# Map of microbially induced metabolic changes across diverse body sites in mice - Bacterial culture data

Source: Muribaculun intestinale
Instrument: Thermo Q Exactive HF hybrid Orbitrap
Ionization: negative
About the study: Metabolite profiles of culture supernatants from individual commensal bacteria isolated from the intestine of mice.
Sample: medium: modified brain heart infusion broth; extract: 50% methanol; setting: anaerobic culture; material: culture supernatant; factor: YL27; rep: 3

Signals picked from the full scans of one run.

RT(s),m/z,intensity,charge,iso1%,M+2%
266,234.955,1.3e4,-,-,-
266,311.048,1.2e4,-,-,-
266,153.030,1.1e4,-,-,-
267,203.018,5.0e4,-,-,-
267,136.028,4.7e4,-,-,-
267,92.025,3.6e4,-,-,-
267,226.082,1.7e4,-,-,-
267,291.957,1.7e4,-,-,-
267,220.047,1.6e4,-,-,-
267,171.007,1.3e4,-,-,-
267,190.071,1.3e4,-,-,-
267,181.036,1.3e4,-,-,-
267,171.029,1.2e4,-,-,-
267,245.946,1.2e4,-,-,-
267,328.077,1.1e4,-,-,-
267,411.187,3.9e4,1,25,-
267,158.045,2.3e4,-,-,-
268,362.147,7.5e4,1,14,31
268,426.095,1.3e4,-,-,-
268,394.158,1.3e4,-,-,-
268,157.967,1.2e4,-,-,-
269,389.166,2.9e4,-,-,-
269,568.296,1.6e4,-,-,-
269,421.181,8.4e4,-,-,-
269,309.105,5.7e4,1,15,-
269,277.095,3.6e4,-,-,-
269,483.244,2.7e4,-,-,-
269,341.043,2.5e4,-,-,-
269,361.114,1.5e4,-,-,-
269,298.139,1.3e4,-,-,-
269,430.028,1.1e4,-,-,-
269,242.115,1.0e4,-,-,-
270,144.030,7.4e4,-,-,-
270,159.029,3.6e4,-,-,-
270,199.108,3.1e4,-,-,-
270,322.103,2.9e4,-,-,-
270,141.959,1.2e4,-,-,-
270,374.129,1.1e4,-,-,-
271,201.957,6.8e4,-,-,-
271,258.914,1.5e4,-,-,-
